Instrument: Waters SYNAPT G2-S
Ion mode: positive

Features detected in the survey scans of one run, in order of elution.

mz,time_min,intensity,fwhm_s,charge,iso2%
217.103,9.20,3.8e2,5,-,-
345.147,9.20,2.7e2,11,-,-
308.213,9.20,2.6e2,9,-,-
111.090,9.22,4.1e2,10,-,-
144.100,9.22,3.5e2,16,-,-
311.167,9.22,2.2e2,23,-,-
294.170,9.24,5.4e2,15,-,-
659.224,9.24,5.0e2,19,-,-
470.263,9.24,2.8e2,12,-,-
227.107,9.24,2.6e2,7,-,-
415.032,9.24,2.5e2,14,-,-
213.072,9.24,2.3e2,9,-,-
194.077,9.26,3.9e2,17,-,-
287.090,9.26,3.6e2,11,-,-
638.296,9.26,3.5e2,14,-,-
815.315,9.26,3.3e2,13,-,-
218.183,9.26,3.2e2,13,-,-
332.186,9.26,2.6e2,9,-,-
286.307,9.26,2.5e2,26,-,-
359.235,9.26,2.3e2,20,-,-
212.848,9.26,2.2e2,12,-,-
613.171,9.27,3.6e2,6,-,-
226.179,9.27,3.5e2,12,-,-
186.071,9.27,2.9e2,17,-,-
439.166,9.29,3.8e2,23,-,-
334.132,9.29,2.5e2,8,-,-
689.187,9.31,2.2e2,14,-,-
258.077,9.31,2.2e2,16,-,-
537.159,9.32,2.7e2,5,-,-
103.954,9.32,2.6e2,14,-,-
612.178,9.34,5.0e2,20,-,-
535.228,9.34,2.7e2,12,-,-
336.890,9.36,5.4e2,7,-,-
236.925,9.36,3.5e2,10,-,-
551.622,9.36,2.6e2,9,-,-
176.959,9.36,2.6e2,9,-,-
416.855,9.38,5.1e2,4,-,-
318.918,9.38,4.6e2,7,-,-
739.616,9.38,2.9e2,10,-,-
346.342,9.38,2.9e2,17,-,-
326.960,9.38,2.5e2,11,-,-
256.926,9.38,2.4e2,4,-,-
332.882,9.39,4.1e2,7,-,-
340.896,9.39,2.4e2,9,-,-
763.206,9.41,3.8e2,17,-,-
356.871,9.41,2.4e2,6,-,-
343.289,9.41,2.4e2,7,-,-
209.171,9.41,2.3e2,9,-,-
765.628,9.44,4.5e2,8,-,-
724.326,9.44,4.3e2,9,-,-
152.054,9.44,4.0e2,8,-,-
206.041,9.44,3.4e2,10,-,-
252.107,9.44,2.7e2,16,-,-
310.197,9.44,2.5e2,16,-,-
432.173,9.46,5.7e2,9,-,-
224.091,9.46,5.2e2,22,-,-
186.103,9.46,4.8e2,8,-,-
230.093,9.46,4.0e2,7,-,-
312.153,9.46,3.9e2,18,-,-
146.080,9.46,3.5e2,8,-,-
363.159,9.46,3.2e2,19,-,-
133.062,9.46,3.0e2,41,-,-
225.120,9.46,2.4e2,10,-,-
306.304,9.47,3.8e2,22,-,-
738.617,9.47,3.7e2,9,-,-
259.113,9.47,3.4e2,11,-,-
335.336,9.47,3.4e2,22,-,-
185.079,9.47,2.9e2,12,-,-
681.565,9.47,2.9e2,11,-,-
319.124,9.47,2.8e2,11,-,-
364.137,9.47,2.7e2,7,-,-
261.128,9.47,2.4e2,6,-,-
300.111,9.49,5.1e2,19,-,-
402.119,9.49,3.9e2,12,-,-
212.089,9.49,3.4e2,13,-,-
237.150,9.49,3.0e2,13,-,-
503.101,9.49,2.6e2,9,-,-
580.287,9.49,2.4e2,17,-,-
209.151,9.51,4.4e2,18,-,-
666.574,9.51,4.3e2,25,-,-
474.459,9.51,2.7e2,10,-,-
413.260,9.51,2.7e2,15,-,-
363.367,9.51,2.3e2,6,-,-
532.240,9.51,2.3e2,6,-,-
729.287,9.52,5.2e2,8,-,-
175.117,9.52,4.7e2,7,-,-
815.315,9.52,4.5e2,12,-,-
403.093,9.52,4.1e2,6,-,-
376.350,9.52,4.0e2,21,-,-
793.661,9.52,3.6e2,17,-,-
227.108,9.52,3.6e2,29,-,-
217.102,9.52,3.3e2,16,-,-
482.398,9.52,2.9e2,22,-,-
488.148,9.52,2.7e2,6,-,-
422.188,9.52,2.5e2,9,-,-
194.076,9.54,3.8e2,15,-,-
439.166,9.54,3.4e2,24,-,-
122.079,9.54,2.8e2,19,-,-
218.182,9.54,2.6e2,9,-,-
266.116,9.54,2.5e2,15,-,-
